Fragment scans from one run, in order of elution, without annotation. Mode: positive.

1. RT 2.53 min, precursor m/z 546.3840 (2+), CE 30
MAJOR (above 20% of base peak) at m/z 89.0594,133.0851,147.1015,103.0752,101.0596,87.0437.
MINOR (below 20%) at m/z 177.1129,80.9477,92.0073,205.1428,529.2966,418.9733,191.1283,161.1177,114.6506,240.3095,120.6839,196.4773,88.8426,126.5757,92.0122.

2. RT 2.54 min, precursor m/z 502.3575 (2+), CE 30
MAJOR (above 20% of base peak) at m/z 89.0594,133.0853,103.0753,87.0439,147.1015.
MINOR (below 20%) at m/z 101.0596,73.0282,161.1171,92.0089,696.4872,234.3899,117.5040,653.8208,340.5209,434.3345,319.1779,140.9991,99.8404,95.1763.

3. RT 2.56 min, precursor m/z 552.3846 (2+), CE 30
MAJOR (above 20% of base peak) at m/z 89.0595,133.0860,147.1015,92.0101,87.0438,103.0752.
MINOR (below 20%) at m/z 177.1121,101.0601,1088.5242,1084.3208,213.4438,158.1219,259.4096,165.6494,149.4900,171.8311.

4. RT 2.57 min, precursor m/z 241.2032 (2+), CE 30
MAJOR (above 20% of base peak) at m/z 58.0652,342.2626,123.1165,241.2034.
MINOR (below 20%) at m/z 81.0697,140.1430,343.2648,84.0805,102.1274.

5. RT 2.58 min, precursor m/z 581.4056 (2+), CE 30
MAJOR (above 20% of base peak) at m/z 89.0596,133.0858,147.1016,103.0747,87.0438,101.0593.
MINOR (below 20%) at m/z 177.1121,92.0107,129.0909,182.5595,171.1371,97.1799,158.2372,309.1916,87.0623,88.8755.

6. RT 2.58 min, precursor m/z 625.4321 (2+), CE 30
MAJOR (above 20% of base peak) at m/z 89.0593,133.0853,147.1014,103.0752,177.1113.
MINOR (below 20%) at m/z 87.0438,171.1370,191.1277,101.0596,367.5582,273.5095,456.8509,1087.2557,990.6170,123.7969,366.6344,156.9940,126.0290,147.8312,111.4488.

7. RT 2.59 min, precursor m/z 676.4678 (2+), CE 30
MAJOR (above 20% of base peak) at m/z 133.0859,101.0597,147.1015,177.1129,103.0752.
MINOR (below 20%) at m/z 191.1274,697.9541,291.1146,821.6366,325.7287,355.3060,165.4198,142.9328,111.2266.

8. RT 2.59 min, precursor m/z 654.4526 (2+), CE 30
MAJOR (above 20% of base peak) at m/z 133.0856,147.1015,103.0752,101.0593,92.0066,956.1192.
MINOR (below 20%) at m/z 92.0117,1125.9982,957.3543,1086.7472,177.1118,628.9399,915.3275,166.4476,768.6626,220.0044,148.6229,113.9529.

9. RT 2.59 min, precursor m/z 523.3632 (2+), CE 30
MAJOR (above 20% of base peak) at m/z 89.0596,133.0855,87.0441,103.0757.
MINOR (below 20%) at m/z 73.0283,831.8927,272.2211,101.0589,353.3196,92.0087,87.5309,75.4606,144.0709,98.0369,167.7196,136.9860,84.0644.

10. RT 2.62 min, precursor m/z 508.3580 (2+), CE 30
MAJOR (above 20% of base peak) at m/z 89.0594,133.0855,103.0752,92.0102,101.0593,87.0437.
MINOR (below 20%) at m/z 573.7627,409.0359,370.9372,271.4812,72.2214,147.1010,92.2446,94.1361,466.6847,77.9895,85.2986,72.4926.

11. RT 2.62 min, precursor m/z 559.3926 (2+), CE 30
MAJOR (above 20% of base peak) at m/z 89.0594,133.0855,147.1015,103.0751.
MINOR (below 20%) at m/z 101.0596,87.0438,92.0059,177.1121,191.1284,92.0116,129.0903,1039.9459,508.9622,249.1708,273.6767,839.6841,77.4586,350.6019,272.2164,88.6816,131.6617,131.0705.

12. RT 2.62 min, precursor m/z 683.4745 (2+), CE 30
MAJOR (above 20% of base peak) at m/z 133.0856,147.1009,101.0596,103.0752,168.6358,242.4326,268.2255,172.6157,123.0778,217.7325.
MINOR (below 20%) at m/z 97.0634.

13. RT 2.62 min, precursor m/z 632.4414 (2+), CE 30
MAJOR (above 20% of base peak) at m/z 89.0594,133.0854,101.0596,103.0751,177.1111.
MINOR (below 20%) at m/z 147.1010,191.1275,161.1170,379.3491,121.9563,502.7118,398.8658,405.2603,254.1150,148.5820,333.3254,91.9627,92.0117.

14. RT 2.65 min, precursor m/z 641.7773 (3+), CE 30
MAJOR (above 20% of base peak) at m/z 133.0855,177.1123,147.1007,191.1264.
MINOR (below 20%) at m/z 235.1525,145.1211,205.1430,381.0021,614.8586,276.5931,288.0007,246.7861,211.8442,173.1160,234.4889,210.8324,177.1233,134.0883,146.5060,180.2343,152.0249.

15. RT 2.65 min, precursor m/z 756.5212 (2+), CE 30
MAJOR (above 20% of base peak) at m/z 133.0855,147.1014,177.1121.
MINOR (below 20%) at m/z 191.1278,145.1225,1174.3698,131.0697,569.8973,129.0914,267.3888,230.5944,228.5100,175.0963,120.8840,188.9657,114.1307,120.5117.

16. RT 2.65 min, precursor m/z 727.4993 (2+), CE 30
MAJOR (above 20% of base peak) at m/z 133.0858,177.1117,147.1009,101.0593,103.0752,191.1267.
MINOR (below 20%) at m/z 129.0909,145.1225,101.0962,117.0902,235.1530,131.1062,1075.0833,1085.1342,689.4969,556.3876,935.7578,1205.3159,1013.4429,1311.9102,963.4492,136.0850.

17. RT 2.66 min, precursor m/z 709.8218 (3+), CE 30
MAJOR (above 20% of base peak) at m/z 177.1123,147.1013,191.1271,189.1491,235.1529,221.1384,159.1376,205.1431,1082.7738,189.1112.
MINOR (below 20%) at m/z 1410.4652,1103.2366,161.1171,203.1638,689.4432,249.1688,358.4815,175.0963,454.7833,253.3798,147.0913,173.1170.

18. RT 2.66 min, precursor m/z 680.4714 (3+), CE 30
MAJOR (above 20% of base peak) at m/z 177.1116,147.1012,191.1266,145.1211,189.1473,235.1530,221.1383,159.1369,203.1639.
MINOR (below 20%) at m/z 1173.1848,205.1433,161.1168,997.7510,713.6346,178.1144,279.1815,982.4733,283.1749,615.4073,173.1152,232.9603,215.3244.

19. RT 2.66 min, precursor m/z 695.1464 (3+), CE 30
MAJOR (above 20% of base peak) at m/z 177.1118,191.1269,145.1219,147.1012,189.1474,235.1526,221.1371,205.1419,203.1637.
MINOR (below 20%) at m/z 159.1369,173.1162,1373.7208,367.2321,153.1014,178.1153,825.5384,161.1163,279.1779,323.2055,423.2962,324.3844,147.1100.

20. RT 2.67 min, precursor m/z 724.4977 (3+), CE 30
MAJOR (above 20% of base peak) at m/z 177.1118,191.1270,189.1471,203.1627,235.1527,159.1369.
MINOR (below 20%) at m/z 1343.1465,205.1428,221.1373,175.0951,694.2821,557.8505,355.2239,702.2390,283.1729,294.6423,175.1315,236.0890,178.1152,161.1163,199.3501,173.1167.

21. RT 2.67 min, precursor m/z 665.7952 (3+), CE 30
MAJOR (above 20% of base peak) at m/z 177.1118,147.1010,191.1270,145.1219,189.1478,205.1422,235.1540,203.1636.
MINOR (below 20%) at m/z 159.1370,221.1374,173.1169,249.1678,161.1171,337.2193,263.1848,619.6363,279.1812,145.0853,174.1825,219.1577,178.1156,175.0955.

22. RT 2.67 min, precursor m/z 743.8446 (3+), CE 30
MAJOR (above 20% of base peak) at m/z 177.1117,191.1277,189.1482,235.1541,159.1382.
MINOR (below 20%) at m/z 205.1419,1650.9092,1163.5676,249.1690,655.5905,725.8010,173.1171,221.1375,178.1148,508.7856,161.1163,426.3026,337.2231,424.3800,175.1326,283.1768,259.8663.

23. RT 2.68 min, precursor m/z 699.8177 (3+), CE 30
MAJOR (above 20% of base peak) at m/z 177.1117,147.1007,191.1266,145.1220,189.1472,159.1369,235.1526,203.1633,205.1426.
MINOR (below 20%) at m/z 161.1169,249.1692,833.5334,283.1739,695.9476,548.9051,367.2287,279.1790,272.1185,456.3239,364.8663,173.1167,175.0956.

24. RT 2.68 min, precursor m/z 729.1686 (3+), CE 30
MAJOR (above 20% of base peak) at m/z 177.1114,191.1269,189.1471,159.1369,235.1528,221.1374.
MINOR (below 20%) at m/z 203.1636,249.1693,205.1429,1042.7051,1470.0077,2140.4565,173.1163,423.8164,175.0972,293.1952,189.1120,226.9573,161.1167,215.0560,217.6033,294.0553.

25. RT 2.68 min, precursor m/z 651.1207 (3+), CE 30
MAJOR (above 20% of base peak) at m/z 177.1116,147.1008,191.1267,145.1219,189.1472,205.1419,159.1368,203.1636,235.1528.
MINOR (below 20%) at m/z 221.1372,161.1161,1930.6917,143.1063,293.1964,173.1169,192.1321,1804.8699,175.0951,249.1689,413.1980,402.1343,145.0853.

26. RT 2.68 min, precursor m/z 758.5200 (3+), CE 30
MAJOR (above 20% of base peak) at m/z 177.1113,191.1269,189.1472,159.1368,205.1431,235.1514.
MINOR (below 20%) at m/z 249.1691,2072.0745,1187.1033,1513.6431,221.1372,161.1169,203.1635,739.5210,436.9266,283.1747,279.1778,311.3065,483.3034,175.1307,342.5162,173.1160.

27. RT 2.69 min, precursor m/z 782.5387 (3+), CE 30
MAJOR (above 20% of base peak) at m/z 177.1112,191.1270,189.1470,203.1635,205.1431.
MINOR (below 20%) at m/z 1704.2468,1613.1140,696.4885,235.1527,395.2623,161.1163,221.1377,293.1944,175.0956,305.3185,294.8997,214.2624,236.6926,193.0309,231.5396,200.6124,171.6371.

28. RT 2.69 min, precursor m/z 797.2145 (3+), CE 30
MAJOR (above 20% of base peak) at m/z 177.1115,191.1265,189.1481,235.1542,205.1428,203.1627.
MINOR (below 20%) at m/z 456.8051,221.1384,249.1692,524.4688,552.5131,469.3972,266.0488,469.3233,212.7563,269.7730,175.0956.

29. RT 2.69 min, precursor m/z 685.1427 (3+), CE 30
MAJOR (above 20% of base peak) at m/z 177.1114,147.1009,191.1269,145.1223,159.1375,189.1472,205.1421,235.1528,203.1627.
MINOR (below 20%) at m/z 161.1163,221.1362,249.1690,175.0951,143.1055,1152.7661,1535.4038,173.1169,698.0403,669.8903,293.1941,514.3488,145.0853.

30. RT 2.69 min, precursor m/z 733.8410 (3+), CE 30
MAJOR (above 20% of base peak) at m/z 191.1271,177.1118,189.1491,159.1371,203.1640,235.1530,161.1169.
MINOR (below 20%) at m/z 173.1162,205.1428,249.1680,221.1373,279.1788,1985.6965,175.1325,715.5023,311.2097,171.1007,381.2488,199.4289,175.0955,173.1520,167.4420.

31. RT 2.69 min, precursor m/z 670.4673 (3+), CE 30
MAJOR (above 20% of base peak) at m/z 177.1116,147.1009,145.1223,191.1269,159.1376,189.1469,235.1528,203.1635,205.1419.
MINOR (below 20%) at m/z 161.1169,221.1373,1555.0460,173.1162,145.0854,279.1797,249.1693,1029.3521,217.1788,381.2450,323.2064,175.1315,187.1318.

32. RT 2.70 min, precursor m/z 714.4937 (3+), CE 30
MAJOR (above 20% of base peak) at m/z 177.1113,147.1012,191.1270,189.1479,159.1373,203.1637,205.1420,235.1527.
MINOR (below 20%) at m/z 249.1694,1935.6085,648.0235,161.1161,173.1170,221.1358,187.1326,175.0962,175.1324,329.0207,168.8348,219.6556.

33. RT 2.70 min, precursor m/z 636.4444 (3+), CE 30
MAJOR (above 20% of base peak) at m/z 133.0856,177.1115,147.1009,145.1219,191.1269,159.1371.
MINOR (below 20%) at m/z 189.1472,205.1429,203.1635,235.1529,131.1055,131.0698,161.1167,221.1373,1448.3640,249.1692,134.0882,279.1800,705.1772,189.1122,560.2800,175.1316.

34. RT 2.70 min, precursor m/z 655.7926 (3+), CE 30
MAJOR (above 20% of base peak) at m/z 147.1007,177.1115,145.1223,191.1269,159.1373,189.1479,203.1634,235.1528,205.1420,161.1161.
MINOR (below 20%) at m/z 221.1374,175.1319,249.1679,145.0853,173.1161,694.7174,381.2487,293.1941,189.1113,148.1043,143.1054,337.2208.

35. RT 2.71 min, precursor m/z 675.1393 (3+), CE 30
MAJOR (above 20% of base peak) at m/z 177.1115,147.1006,145.1217,191.1269,189.1474,159.1372,205.1420,203.1644,235.1536.
MINOR (below 20%) at m/z 249.1674,161.1160,221.1370,175.1318,173.1169,279.1789,263.1835,175.0953,143.1061,293.1970,178.1144,219.1579,189.1113.

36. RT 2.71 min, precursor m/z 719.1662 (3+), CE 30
MAJOR (above 20% of base peak) at m/z 177.1115,191.1269,159.1373,189.1472,203.1635,235.1529,205.1419,161.1162.
MINOR (below 20%) at m/z 221.1371,249.1678,323.2070,1900.1222,175.0955,293.1943,1991.3754,175.1316,189.1111,726.9182,486.3241,353.2534,653.5990,182.1217.

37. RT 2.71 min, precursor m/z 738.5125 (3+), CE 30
MAJOR (above 20% of base peak) at m/z 177.1116,191.1268,159.1376,189.1472,235.1528,203.1634,205.1419.
MINOR (below 20%) at m/z 1905.3881,221.1371,161.1161,175.1333,1200.4856,1274.3420,173.1161,314.2866,205.1808,249.1664,232.9097,196.1354,173.1537.

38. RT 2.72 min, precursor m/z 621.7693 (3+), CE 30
MAJOR (above 20% of base peak) at m/z 133.0856,177.1116,147.1008,191.1271,145.1217,159.1375.
MINOR (below 20%) at m/z 189.1472,203.1635,131.1055,129.0901,161.1161,205.1430,235.1528,221.1370,249.1692,173.1159,1521.4396,1663.9025,131.0693,178.1144,134.0883,175.0961.

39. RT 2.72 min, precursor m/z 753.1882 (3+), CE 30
MAJOR (above 20% of base peak) at m/z 177.1122,191.1273,159.1371,203.1647,189.1483,235.1556,205.1432,161.1170.
MINOR (below 20%) at m/z 483.8439,219.1595,215.1702,229.4267,210.6549,227.9511,204.3679,165.5149,158.4613,166.6448.

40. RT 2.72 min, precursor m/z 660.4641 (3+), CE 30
MAJOR (above 20% of base peak) at m/z 147.1008,177.1114,191.1267,145.1218,159.1373,205.1422,189.1469,203.1633,235.1529,161.1160.
MINOR (below 20%) at m/z 221.1383,249.1692,175.1319,279.1790,219.1578,1652.1257,173.1162,189.1122,143.1056,293.1924,175.0945,337.2228.

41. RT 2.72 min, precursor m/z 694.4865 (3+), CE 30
MAJOR (above 20% of base peak) at m/z 177.1115,147.1007,191.1266,145.1222,159.1373,203.1637,189.1472,205.1419,161.1161,235.1526.
MINOR (below 20%) at m/z 249.1676,175.1325,293.1946,221.1372,279.1790,1773.8617,148.1035,173.1168,636.6921,192.1302,793.5410,217.1779.

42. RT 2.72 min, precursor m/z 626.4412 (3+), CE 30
MAJOR (above 20% of base peak) at m/z 133.0856,147.1008,177.1112,191.1267,145.1221,159.1370.
MINOR (below 20%) at m/z 203.1635,205.1428,189.1472,129.0901,131.1060,235.1524,161.1162,249.1689,219.1590,131.0691,982.5291,175.1326,470.3346,173.1170,143.1055,239.1465.

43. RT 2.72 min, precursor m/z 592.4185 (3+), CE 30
MAJOR (above 20% of base peak) at m/z 133.0857,147.1009,177.1115,145.1217,191.1270,159.1374.
MINOR (below 20%) at m/z 189.1472,203.1635,205.1420,129.0901,235.1524,131.1056,219.1578,279.1792,189.1116,161.1162,621.7255,221.1372,241.1716,175.1323,175.0952,131.0697.

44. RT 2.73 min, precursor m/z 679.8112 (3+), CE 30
MAJOR (above 20% of base peak) at m/z 147.1007,191.1270,177.1114,145.1219,159.1372,203.1637,205.1425,189.1472,235.1529.
MINOR (below 20%) at m/z 184.0728,161.1168,219.1588,175.1324,249.1680,337.2223,279.1790,786.0196,293.1942,735.9868,634.5332,221.1376,395.2629.

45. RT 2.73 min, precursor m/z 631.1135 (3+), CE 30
MAJOR (above 20% of base peak) at m/z 133.0856,145.1218,147.1008,191.1269,177.1116,159.1372,189.1474.
MINOR (below 20%) at m/z 203.1640,205.1421,131.1062,235.1530,161.1161,131.0692,175.1318,173.1161,221.1372,249.1687,189.1124,143.1056,145.0854,247.1890,263.1863.

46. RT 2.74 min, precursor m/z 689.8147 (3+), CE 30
MAJOR (above 20% of base peak) at m/z 147.1007,191.1268,177.1115,145.1222,159.1373,189.1476,203.1641,205.1421,235.1526,249.1687,161.1161,175.1322.
MINOR (below 20%) at m/z 293.1950,219.1579,221.1375,173.1162,171.1370,279.1811,1327.6030,145.0847,794.7278,483.3087.

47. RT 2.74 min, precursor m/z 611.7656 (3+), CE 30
MAJOR (above 20% of base peak) at m/z 133.0853,147.1011,177.1118,191.1274,145.1219,159.1374.
MINOR (below 20%) at m/z 205.1432,189.1482,203.1638,235.1527,131.1062,129.0903,161.1169,249.1694,1472.1217,175.1317,145.0860,173.1168,192.1301,1241.2206,293.1946,131.0698.

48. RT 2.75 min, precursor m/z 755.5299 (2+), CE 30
MAJOR (above 20% of base peak) at m/z 133.0856,145.1219,177.1114,159.1370,147.1016,191.1274.
MINOR (below 20%) at m/z 131.1066,203.1639,129.0903,189.1470,161.1163,117.0901,115.1112,205.1438,173.1162,228.9069,143.9208,516.4453,1018.5734,200.1464,412.2642,123.4775.

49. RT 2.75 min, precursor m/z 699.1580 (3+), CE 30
MAJOR (above 20% of base peak) at m/z 147.1011,177.1113,145.1219,191.1268,159.1368,189.1481,203.1637,205.1429,235.1529,161.1162.
MINOR (below 20%) at m/z 249.1694,905.5113,1494.6390,735.2135,219.1563,929.8378,247.1545,590.4637,217.1805,221.1374,409.2734,272.0928.

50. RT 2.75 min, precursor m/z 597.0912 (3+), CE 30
MAJOR (above 20% of base peak) at m/z 133.0856,147.1008,191.1267,145.1217,177.1115,159.1373.
MINOR (below 20%) at m/z 189.1472,203.1634,205.1421,131.1060,129.0902,161.1161,235.1524,1567.1508,249.1706,1348.1115,509.8692,173.1167,143.1056,263.1847,483.8465,513.9821.

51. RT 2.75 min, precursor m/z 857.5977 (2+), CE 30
MAJOR (above 20% of base peak) at m/z 133.0855,159.1369,147.1007,145.1212,177.1110,191.1265.
MINOR (below 20%) at m/z 203.1637,129.0901,1068.3285,161.1160,189.1484,173.1517,131.1056,301.2735,287.3993,174.3735,148.6551,145.0868,119.2179.

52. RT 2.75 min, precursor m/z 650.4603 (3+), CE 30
MAJOR (above 20% of base peak) at m/z 147.1007,177.1115,191.1268,145.1219,159.1374,205.1421,203.1635,189.1480.
MINOR (below 20%) at m/z 161.1161,1672.5052,249.1692,175.1324,235.1529,189.1112,749.5675,617.1965,283.1749,451.7013,444.6466,364.0344,279.1791,145.0851.

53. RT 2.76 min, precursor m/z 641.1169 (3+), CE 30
MAJOR (above 20% of base peak) at m/z 133.0854,147.1010,191.1273,177.1117,145.1219,159.1371,203.1639.
MINOR (below 20%) at m/z 205.1420,161.1169,189.1473,192.1310,134.0889,698.8416,293.1943,235.1555,505.4502,175.1319,480.3588,486.9408,249.1693,465.1113,372.3126.

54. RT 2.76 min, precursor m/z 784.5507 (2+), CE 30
MAJOR (above 20% of base peak) at m/z 133.0852,159.1371,145.1221,147.1013,191.1274,177.1119,189.1480,131.1061.
MINOR (below 20%) at m/z 203.1638,205.1420,129.0903,117.0906,161.1176,411.2969,958.6460,249.1699,131.0703,219.1568,330.1216,173.9606,161.3452,228.2318.

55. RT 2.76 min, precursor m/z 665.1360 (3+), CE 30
MAJOR (above 20% of base peak) at m/z 177.1115,147.1008,191.1266,159.1374,145.1216,203.1635,189.1481,205.1428,249.1692,161.1167,235.1537.
MINOR (below 20%) at m/z 173.1167,221.1361,1483.8435,1320.8112,1124.5786,337.2205,750.5078,485.1387,620.9020,148.1049,173.1534.

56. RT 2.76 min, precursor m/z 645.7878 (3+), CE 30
MAJOR (above 20% of base peak) at m/z 133.0856,147.1008,177.1114,191.1268,145.1223,159.1370.
MINOR (below 20%) at m/z 205.1420,203.1635,189.1481,161.1162,249.1688,235.1528,145.0853,1523.0443,134.0888,175.1316,217.1787,1095.5956,175.0963,355.4547,173.1169,694.2247.

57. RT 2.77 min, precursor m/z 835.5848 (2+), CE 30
MAJOR (above 20% of base peak) at m/z 133.0856,147.1006,159.1373,191.1265,177.1121,145.1220,203.1635.
MINOR (below 20%) at m/z 129.0901,205.1428,131.1061,161.1161,117.0902,189.1481,443.7576,235.1523,764.0533,456.4168,358.1788,286.7588,177.1251,145.0854,296.2906.

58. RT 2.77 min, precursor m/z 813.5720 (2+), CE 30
MAJOR (above 20% of base peak) at m/z 133.0855,147.1006,159.1376,145.1223,191.1263,177.1109,203.1634,189.1472.
MINOR (below 20%) at m/z 129.0900,117.0902,131.1059,1252.3420,1415.5851,1214.4082,955.4732,327.1979,374.2615,359.7751,412.7605,205.1422,211.0234,115.1111.

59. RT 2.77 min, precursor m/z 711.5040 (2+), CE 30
MAJOR (above 20% of base peak) at m/z 133.0856,145.1217,159.1372,103.0750,147.1016,191.1271,177.1122,101.0959,101.0595,131.1066.
MINOR (below 20%) at m/z 189.1490,203.1636,117.0912,129.0904,115.1113,205.1429,235.1541,161.1170,1185.6384,144.3817,143.1062,115.0751.

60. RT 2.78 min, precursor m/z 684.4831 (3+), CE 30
MAJOR (above 20% of base peak) at m/z 147.1009,177.1114,191.1272,159.1374,145.1223,205.1419,203.1626,189.1473,249.1678,235.1528.
MINOR (below 20%) at m/z 279.1809,161.1163,173.1158,990.4941,838.6455,221.1376,217.1787,312.3727,143.1061,450.3221,178.1147,233.1754.

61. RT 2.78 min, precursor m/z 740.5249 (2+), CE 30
MAJOR (above 20% of base peak) at m/z 133.0855,103.0751,159.1376,145.1216,147.1010,177.1119,191.1265,203.1637,131.1066.
MINOR (below 20%) at m/z 129.0907,189.1482,205.1442,117.0903,131.0704,161.1169,115.1114,975.6176,930.6423,369.7022,115.0751,1238.5331,406.1983.

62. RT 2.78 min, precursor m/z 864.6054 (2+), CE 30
MAJOR (above 20% of base peak) at m/z 133.0856,159.1375,147.1008,145.1216,177.1110,191.1264,203.1635,129.0901,131.1060.
MINOR (below 20%) at m/z 205.1432,161.1160,189.1481,926.8969,727.3830,1025.2692,293.1945,173.1526,235.1529,233.0383,154.3842.

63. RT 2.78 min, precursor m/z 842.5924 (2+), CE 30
MAJOR (above 20% of base peak) at m/z 133.0855,159.1374,147.1009,145.1217,191.1264,177.1110,203.1637,131.1059.
MINOR (below 20%) at m/z 937.9070,189.1482,129.0902,509.0907,534.4457,905.6115,493.1028,205.1421,117.0900,161.1160,168.8626,134.5941,122.4900,168.9395.

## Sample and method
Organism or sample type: Mus musculus
Instrument: Thermo Q Exactive Orbitrap
Preparation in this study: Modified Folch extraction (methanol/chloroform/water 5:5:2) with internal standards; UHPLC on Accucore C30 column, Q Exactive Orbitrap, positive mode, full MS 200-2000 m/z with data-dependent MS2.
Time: 96 h
Genotype: wild type
Strain: 3T3-L1
Treatment: even-chain fatty acid mix (FA 16:0, FA 16:1(9Z))
Material: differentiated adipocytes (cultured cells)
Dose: 100 uM
Title: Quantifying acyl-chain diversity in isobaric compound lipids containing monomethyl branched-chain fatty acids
